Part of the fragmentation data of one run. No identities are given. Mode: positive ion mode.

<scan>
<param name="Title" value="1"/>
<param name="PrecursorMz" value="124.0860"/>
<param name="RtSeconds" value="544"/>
<moz>83.0595 97.0373 124.0844</moz>
<height>0.11 0.09 1.00</height>
</scan>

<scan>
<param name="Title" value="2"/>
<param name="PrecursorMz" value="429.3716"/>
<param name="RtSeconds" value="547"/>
<moz>81.0738 85.1007 95.0510 106.0789 107.0498 119.0844 133.1009 136.0871 137.0935 149.0943 163.1103 164.0810 165.0892 166.0911 177.0898 187.1068 191.1038 192.1072 197.2380 203.1024 259.2112 289.2156 303.2208 359.0224 427.2953 427.3278 427.3922 429.3720</moz>
<height>0.04 0.05 0.03 0.04 0.04 0.05 0.05 0.09 0.11 0.07 0.15 0.15 1.00 0.08 0.15 0.07 0.12 0.05 0.04 0.04 0.04 0.05 0.04 0.03 0.06 0.04 0.30 0.75</height>
</scan>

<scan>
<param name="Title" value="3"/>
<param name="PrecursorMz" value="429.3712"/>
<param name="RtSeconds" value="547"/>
<moz>119.0830 121.0651 136.0880 137.0947 149.0934 163.1100 164.0833 165.0901 166.0936 177.0927 177.1226 187.1487 191.1074 205.1192 233.1496 275.2009 289.2163 317.2465 345.2789 401.3444 411.3540 427.3951 429.3723</moz>
<height>0.06 0.04 0.04 0.06 0.08 0.09 0.16 1.00 0.05 0.07 0.03 0.03 0.06 0.08 0.08 0.05 0.05 0.04 0.03 0.06 0.03 0.32 0.88</height>
</scan>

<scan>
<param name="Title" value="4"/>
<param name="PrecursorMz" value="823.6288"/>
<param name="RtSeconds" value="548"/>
<moz>117.0890 123.1131 173.1439 174.1348 227.2008 255.1199 255.2310 255.9985 256.2303 256.2541 259.1407 283.2585 284.2632 290.1371 309.2759 310.2826 311.2937 427.2896 485.1244 561.3989 628.2254 819.6713 820.6876 820.9778 821.5256 821.5734 821.6904 823.6281</moz>
<height>0.01 0.01 0.01 0.01 0.03 0.01 0.03 0.01 0.01 0.01 0.01 0.03 0.01 0.01 0.04 0.01 0.06 0.01 0.01 0.01 0.01 0.04 0.22 0.01 0.01 0.01 0.22 1.00</height>
</scan>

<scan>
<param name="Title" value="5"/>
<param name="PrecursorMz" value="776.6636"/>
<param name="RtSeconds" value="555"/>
<moz>95.0816 109.0752 116.9968 130.0619 145.0828 173.1514 191.1774 199.1197 200.1057 227.1966 228.1999 243.9429 255.2317 256.2363 279.0919 283.2681 284.2701 309.2788 310.2812 311.2875 317.9351 440.2135 535.4608 694.0009 714.2433 774.5519 774.6403 776.6625</moz>
<height>0.02 0.02 0.01 0.01 0.02 0.01 0.01 0.02 0.02 0.07 0.02 0.01 0.17 0.03 0.01 0.05 0.01 0.09 0.06 0.06 0.01 0.01 0.01 0.01 0.02 0.01 0.09 1.00</height>
</scan>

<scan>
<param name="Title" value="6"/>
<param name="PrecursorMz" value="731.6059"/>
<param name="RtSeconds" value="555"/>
<moz>227.2001 228.2038 255.2319 256.2333 283.2620 284.2686 311.2951 312.2956 687.4434</moz>
<height>1.00 0.19 0.60 0.10 0.57 0.19 0.87 0.17 0.04</height>
</scan>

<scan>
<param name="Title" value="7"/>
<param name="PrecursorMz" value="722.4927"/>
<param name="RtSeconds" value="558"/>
<moz>251.0475 327.0777 328.0840 383.1411 384.1490 439.2026 440.2110 495.2684 496.2705 497.2711 551.3292 552.3328 553.3362 607.3943 608.3988 663.4552 664.4606 665.4623 685.4362</moz>
<height>0.17 0.36 0.08 0.20 0.04 0.52 0.15 0.92 0.29 0.04 0.22 0.09 0.04 0.26 0.08 1.00 0.58 0.11 0.10</height>
</scan>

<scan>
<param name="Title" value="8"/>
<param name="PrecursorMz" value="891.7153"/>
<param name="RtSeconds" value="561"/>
<moz>255.2295 283.2622 284.2657 311.2945</moz>
<height>0.11 1.00 0.17 0.09</height>
</scan>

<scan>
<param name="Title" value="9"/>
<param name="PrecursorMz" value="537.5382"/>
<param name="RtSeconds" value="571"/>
<moz>281.2954 282.2783 283.2817 299.3043 300.3067 537.5358</moz>
<height>0.39 1.00 0.21 0.72 0.13 0.54</height>
</scan>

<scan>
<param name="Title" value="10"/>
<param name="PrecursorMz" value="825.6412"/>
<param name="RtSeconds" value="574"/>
<moz>283.2611 284.2617 570.3997 821.6886 822.0632 822.7028 825.6417</moz>
<height>0.03 0.01 0.01 0.01 0.01 0.01 1.00</height>
</scan>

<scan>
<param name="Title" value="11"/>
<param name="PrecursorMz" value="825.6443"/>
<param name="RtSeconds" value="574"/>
<moz>256.0797 283.2627 284.2651 569.4079 570.3995 719.5530 821.6889 822.6784 825.6427</moz>
<height>0.01 0.03 0.02 0.01 0.01 0.01 0.02 0.01 1.00</height>
</scan>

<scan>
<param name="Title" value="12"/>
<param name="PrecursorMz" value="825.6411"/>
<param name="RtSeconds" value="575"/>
<moz>283.2308 283.2664 284.2668 569.4142 808.9525 821.6722 821.7083 822.6939 825.6429</moz>
<height>0.01 0.05 0.03 0.01 0.01 0.01 0.01 0.01 1.00</height>
</scan>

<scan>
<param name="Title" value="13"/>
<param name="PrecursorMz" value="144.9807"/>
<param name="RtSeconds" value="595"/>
<moz>121.9659 131.9583 138.9843</moz>
<height>1.00 0.25 0.03</height>
</scan>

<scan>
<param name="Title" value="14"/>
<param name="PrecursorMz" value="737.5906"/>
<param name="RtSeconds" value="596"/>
<moz>281.2487 283.2598 284.2685 285.2751 309.2885 312.2930 481.3248 690.4701 735.4048 735.4647 737.5899</moz>
<height>0.01 0.01 0.01 0.01 0.01 0.01 0.01 0.01 0.01 0.03 1.00</height>
</scan>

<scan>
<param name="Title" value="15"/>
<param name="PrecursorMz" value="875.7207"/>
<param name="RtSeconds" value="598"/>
<moz>283.2625 284.2659 311.2940 312.2976</moz>
<height>1.00 0.20 1.00 0.19</height>
</scan>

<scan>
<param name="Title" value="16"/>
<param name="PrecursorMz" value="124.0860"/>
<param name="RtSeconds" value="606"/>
<moz>123.0561 123.0923 123.9643 124.0862</moz>
<height>0.02 0.19 0.07 1.00</height>
</scan>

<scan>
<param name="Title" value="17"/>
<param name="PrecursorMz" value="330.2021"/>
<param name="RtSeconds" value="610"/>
<moz>121.8816 124.0864 125.0673 140.0600 149.0567 149.0889 149.8626 165.1073 166.0983 191.0894 201.7658 204.8832 207.1209 214.8776 218.8707 221.8677 230.1345 233.9792 263.8855 272.1441 273.1510 284.2949 290.8805 300.8552 308.9222 328.2182</moz>
<height>0.08 0.21 0.10 0.04 0.17 0.09 0.08 0.33 0.08 0.07 0.14 0.06 1.00 0.06 0.10 0.07 0.38 0.07 0.06 0.13 0.06 0.11 0.03 0.05 0.08 0.10</height>
</scan>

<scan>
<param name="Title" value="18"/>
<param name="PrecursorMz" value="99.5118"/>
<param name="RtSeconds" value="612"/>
<moz>88.0035 97.0107 97.0973 98.0101</moz>
<height>0.32 1.00 0.06 0.19</height>
</scan>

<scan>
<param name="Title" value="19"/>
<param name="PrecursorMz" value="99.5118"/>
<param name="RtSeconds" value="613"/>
<moz>74.9358 84.9935 87.0040 88.0049 92.9486 93.9584 96.0086 97.0086 98.0050</moz>
<height>0.04 0.06 0.13 0.07 0.09 0.05 0.16 1.00 0.06</height>
</scan>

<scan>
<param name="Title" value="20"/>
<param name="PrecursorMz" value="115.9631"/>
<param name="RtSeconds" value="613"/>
<moz>74.9370 90.9489 92.9468 93.9527 94.9430 102.9447 104.9523 110.9599 115.9625</moz>
<height>0.66 0.03 0.69 0.03 0.06 0.10 0.06 0.14 1.00</height>
</scan>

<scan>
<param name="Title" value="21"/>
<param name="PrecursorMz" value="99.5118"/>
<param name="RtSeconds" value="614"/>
<moz>74.9361 78.9967 87.0048 88.0046 96.0079 97.0088</moz>
<height>0.05 0.04 0.30 0.18 0.52 1.00</height>
</scan>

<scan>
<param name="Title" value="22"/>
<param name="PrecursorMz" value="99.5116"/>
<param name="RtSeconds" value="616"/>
<moz>74.9348 78.9988 87.0033 88.0037 90.9471 96.0084 97.0094 98.0081</moz>
<height>0.05 0.06 0.75 0.32 0.04 0.95 1.00 0.22</height>
</scan>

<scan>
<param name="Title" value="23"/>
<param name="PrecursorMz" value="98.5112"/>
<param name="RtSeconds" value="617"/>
<moz>74.9506 86.0071 87.0033 87.9631 88.0084 88.9464 90.9451 95.0116 96.0085 97.0097</moz>
<height>0.05 0.17 1.00 0.09 0.07 0.07 0.07 0.14 1.00 0.31</height>
</scan>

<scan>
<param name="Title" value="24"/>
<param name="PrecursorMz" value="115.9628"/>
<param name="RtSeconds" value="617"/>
<moz>74.9372 90.9459 92.9474 102.9439 110.9465 111.9556 115.9639</moz>
<height>1.00 0.24 0.68 0.29 0.12 0.10 0.66</height>
</scan>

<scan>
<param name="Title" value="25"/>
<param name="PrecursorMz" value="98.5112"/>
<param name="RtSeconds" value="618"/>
<moz>77.9991 84.0060 86.0052 87.0041 87.0640 88.0019 89.9675 90.9449 95.0133 96.0088 97.0073</moz>
<height>0.08 0.07 0.17 0.67 0.03 0.05 0.06 0.05 0.17 1.00 0.25</height>
</scan>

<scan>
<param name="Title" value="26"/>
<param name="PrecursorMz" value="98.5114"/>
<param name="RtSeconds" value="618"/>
<moz>77.9988 87.0036 87.8864 95.0094 96.0093 96.0985</moz>
<height>0.09 1.00 0.03 0.11 1.00 0.03</height>
</scan>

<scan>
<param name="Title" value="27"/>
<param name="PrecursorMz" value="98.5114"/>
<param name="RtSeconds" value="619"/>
<moz>76.9329 86.0069 87.0037 87.0477 87.9446 88.0081 88.0217 90.9463 93.0369 95.0103 95.9671 96.0074</moz>
<height>0.09 0.06 1.00 0.13 0.07 0.09 0.15 0.24 0.09 0.18 0.04 0.54</height>
</scan>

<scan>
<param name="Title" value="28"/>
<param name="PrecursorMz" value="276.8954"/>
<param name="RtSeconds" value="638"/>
<moz>145.8727 161.9140 162.0058 165.9171 167.9389 169.9307 177.8652 185.9263 195.8832 197.8925 201.9190 203.9380 207.8970 208.8826 211.9277 213.9219 215.9049 220.8909 222.0119 229.9370 231.9329 241.8772 247.8919 252.8738 252.9655 253.8817 254.8830 254.9454</moz>
<height>0.12 0.13 0.14 0.20 0.19 0.73 0.20 0.24 0.14 0.20 0.23 0.40 0.12 0.22 0.34 0.52 0.21 0.14 0.12 0.28 0.19 0.24 0.14 0.12 0.15 1.00 0.20 0.18</height>
</scan>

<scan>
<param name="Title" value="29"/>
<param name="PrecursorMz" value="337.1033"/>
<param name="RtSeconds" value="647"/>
<moz>134.9892 142.0037 169.0158 170.9922 179.0144 187.0092 190.8716 196.9378 200.7985 208.9121 238.0608 242.0199 253.0161 253.8592 264.8923 266.8682 270.1005 271.7960 273.8918 275.8792 279.0842 285.8157 287.7697 297.0590 320.8268 320.8601 335.1685 337.1012</moz>
<height>0.11 0.10 0.15 0.09 0.10 0.10 0.15 0.13 0.12 0.10 0.10 0.14 0.12 0.22 0.10 0.10 0.14 0.09 0.09 0.19 0.10 0.12 0.12 0.10 0.11 0.11 0.14 1.00</height>
</scan>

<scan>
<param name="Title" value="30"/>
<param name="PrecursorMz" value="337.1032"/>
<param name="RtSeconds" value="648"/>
<moz>77.9402 97.0665 119.0095 136.0474 146.0038 166.9607 183.0145 201.8607 208.8810 223.0429 226.8997 241.8553 241.8824 243.0336 269.8537 280.7286 280.8853 308.7637 311.0536 314.1378 314.3812 315.8768 331.8552 332.8648 334.1477 335.0433 335.1626 337.1042</moz>
<height>0.13 0.26 0.15 0.09 0.13 0.12 0.13 0.11 0.09 0.10 0.15 0.10 0.09 0.10 0.09 0.11 0.16 0.11 0.09 0.11 0.11 0.16 0.13 0.14 0.10 0.11 0.22 1.00</height>
</scan>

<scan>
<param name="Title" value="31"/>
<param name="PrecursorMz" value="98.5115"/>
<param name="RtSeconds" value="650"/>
<moz>86.0054 87.0035 95.0095 96.0099</moz>
<height>0.05 0.37 0.10 1.00</height>
</scan>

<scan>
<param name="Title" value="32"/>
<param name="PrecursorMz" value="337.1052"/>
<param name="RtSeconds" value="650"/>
<moz>89.0583 112.1201 142.0054 155.9830 180.9888 185.9988 190.8170 194.0808 202.0285 203.8752 226.8897 237.0611 247.8835 256.0760 260.0892 267.2343 274.8612 276.8752 289.8883 291.8605 293.8707 297.8414 299.8188 306.3640 332.8740 335.0846 335.1456 337.1021</moz>
<height>0.12 0.14 0.14 0.13 0.13 0.15 0.13 0.12 0.16 0.13 0.14 0.14 0.13 0.22 0.12 0.15 0.12 0.12 0.21 0.12 0.12 0.12 0.15 0.16 0.16 0.12 0.19 1.00</height>
</scan>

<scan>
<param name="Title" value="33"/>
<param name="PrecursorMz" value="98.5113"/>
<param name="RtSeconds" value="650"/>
<moz>86.0064 87.0029 88.0219 90.9461 96.0083 96.0889</moz>
<height>0.11 0.68 0.09 0.23 1.00 0.06</height>
</scan>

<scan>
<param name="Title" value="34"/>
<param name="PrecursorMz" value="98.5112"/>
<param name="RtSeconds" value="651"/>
<moz>85.9999 87.0028 96.0098</moz>
<height>0.04 1.00 0.54</height>
</scan>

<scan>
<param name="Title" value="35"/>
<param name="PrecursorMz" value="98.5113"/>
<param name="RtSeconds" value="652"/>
<moz>86.0072 87.0050 95.0093 96.0090</moz>
<height>0.33 1.00 0.42 0.83</height>
</scan>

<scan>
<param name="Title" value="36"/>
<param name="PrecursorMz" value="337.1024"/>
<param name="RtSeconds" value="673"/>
<moz>144.9935 157.1254 159.9780 160.8600 188.9823 195.1263 196.0944 207.8558 209.9522 226.8880 237.0548 240.8738 247.8697 269.0843 270.0891 271.8426 287.8159 291.3609 291.8626 292.9074 311.8800 314.8482 327.1553 333.1500 334.1575 335.1650 335.2573 337.1065</moz>
<height>0.10 0.13 0.13 0.11 0.21 0.10 0.13 0.10 0.13 0.10 0.12 0.08 0.08 0.10 0.09 0.12 0.10 0.10 0.09 0.08 0.10 0.09 0.08 0.22 0.17 0.24 0.11 1.00</height>
</scan>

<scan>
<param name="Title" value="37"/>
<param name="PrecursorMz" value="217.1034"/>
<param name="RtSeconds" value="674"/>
<moz>130.9403 146.9612 151.9365 157.9600 192.9725 204.8372 217.1065</moz>
<height>0.05 0.10 0.21 0.04 0.13 0.09 1.00</height>
</scan>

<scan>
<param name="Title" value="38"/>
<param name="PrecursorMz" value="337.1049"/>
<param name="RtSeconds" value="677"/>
<moz>116.9592 159.9705 167.9883 170.0267 173.9723 177.9917 182.8598 205.0174 236.8705 253.8703 258.8670 272.1673 275.8568 284.8654 288.8566 293.8692 296.7513 306.7238 310.9437 319.1826 327.8752 331.2179 332.8537 335.1397 335.1737 335.3075 337.1060</moz>
<height>0.11 0.09 0.14 0.16 0.09 0.12 0.10 0.11 0.14 0.09 0.11 0.10 0.12 0.11 0.09 0.12 0.10 0.14 0.15 0.14 0.16 0.07 0.09 0.06 0.08 0.08 1.00</height>
</scan>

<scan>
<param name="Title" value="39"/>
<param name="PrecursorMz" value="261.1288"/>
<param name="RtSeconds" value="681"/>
<moz>89.9626 124.0873 133.0813 142.9773 162.9266 174.1055 189.8773 224.8929 231.8972 261.1294</moz>
<height>0.08 0.10 0.11 0.13 0.10 0.11 0.13 0.08 0.08 1.00</height>
</scan>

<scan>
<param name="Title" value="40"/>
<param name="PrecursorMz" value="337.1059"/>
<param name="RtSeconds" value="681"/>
<moz>128.0618 152.9966 165.0375 195.0968 267.1274 269.0033 278.8107 289.1209 289.9264 298.0128 305.1481 314.9032 329.8546 333.6692 335.1589 337.1019</moz>
<height>0.13 0.11 0.10 0.15 0.16 0.08 0.04 0.06 0.13 0.16 0.09 0.13 0.09 0.08 0.22 1.00</height>
</scan>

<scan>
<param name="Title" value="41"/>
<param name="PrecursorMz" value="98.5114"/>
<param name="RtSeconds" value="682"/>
<moz>87.0028 96.0093</moz>
<height>0.10 1.00</height>
</scan>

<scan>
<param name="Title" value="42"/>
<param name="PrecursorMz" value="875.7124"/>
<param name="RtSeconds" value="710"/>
<moz>283.2621 284.2662 285.2699 311.2939 312.2974</moz>
<height>1.00 0.16 0.03 0.96 0.17</height>
</scan>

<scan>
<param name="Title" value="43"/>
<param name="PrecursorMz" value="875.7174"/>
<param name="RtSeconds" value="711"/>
<moz>283.2630 284.2661 311.2938 312.2971</moz>
<height>0.97 0.20 1.00 0.20</height>
</scan>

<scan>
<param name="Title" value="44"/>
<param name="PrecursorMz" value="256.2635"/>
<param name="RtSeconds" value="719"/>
<moz>81.0709 116.1072 186.1865 195.1805 223.8932 256.2637</moz>
<height>0.08 0.05 0.05 0.06 0.06 1.00</height>
</scan>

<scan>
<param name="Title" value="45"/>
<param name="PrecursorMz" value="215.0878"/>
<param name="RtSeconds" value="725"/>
<moz>161.1313 198.1873 215.0880</moz>
<height>0.14 0.10 1.00</height>
</scan>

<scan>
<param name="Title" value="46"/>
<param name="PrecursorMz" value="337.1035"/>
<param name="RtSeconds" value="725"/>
<moz>95.0764 97.0644 111.1160 142.1161 163.1438 181.1560 181.1925 184.2067 205.8858 270.7265 272.8731 275.9632 304.2874 321.3090 337.1031</moz>
<height>0.09 0.12 0.15 0.06 0.08 0.12 0.08 0.10 0.10 0.16 0.07 0.07 0.13 0.09 1.00</height>
</scan>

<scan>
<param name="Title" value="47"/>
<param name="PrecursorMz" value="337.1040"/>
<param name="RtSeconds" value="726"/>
<moz>86.0523 97.0973 100.1123 123.1148 139.1131 151.1443 224.1236 228.8582 228.8895 236.2502 268.2269 326.9102 337.1033</moz>
<height>0.09 0.09 0.11 0.09 0.08 0.08 0.06 0.15 0.07 0.06 0.11 0.05 1.00</height>
</scan>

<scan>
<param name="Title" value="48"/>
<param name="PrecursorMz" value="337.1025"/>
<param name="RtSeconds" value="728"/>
<moz>90.0611 97.0977 146.9993 167.1369 198.9679 199.8237 199.8745 219.1286 252.1441 255.1414 303.3061 321.3136 337.1049</moz>
<height>0.15 0.18 0.13 0.11 0.06 0.16 0.14 0.16 0.11 0.13 0.09 0.11 1.00</height>
</scan>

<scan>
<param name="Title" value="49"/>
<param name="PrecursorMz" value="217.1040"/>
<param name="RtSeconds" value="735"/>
<moz>90.9794 111.0798 163.1503 217.1049</moz>
<height>0.11 0.14 0.17 1.00</height>
</scan>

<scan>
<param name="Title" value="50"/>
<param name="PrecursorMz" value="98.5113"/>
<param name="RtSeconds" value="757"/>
<moz>87.0036 95.0070 96.0098</moz>
<height>0.52 0.11 1.00</height>
</scan>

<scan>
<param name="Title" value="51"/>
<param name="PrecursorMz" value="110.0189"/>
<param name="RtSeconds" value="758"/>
<moz>87.0031 90.9456 96.0088 99.9467 100.0131</moz>
<height>1.00 0.13 0.40 0.11 0.17</height>
</scan>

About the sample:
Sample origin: Homo sapiens
Acquired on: maXis
Study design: Fecal swab extracts from American Gut participants were profiled by untargeted LC-MS/MS. The design compares people who eat more than 30 types of plants per week with those who eat fewer than 10.
Sample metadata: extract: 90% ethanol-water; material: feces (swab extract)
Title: AMG Veg 500 09222016
Keywords: fecal, American Gut, plant eaters
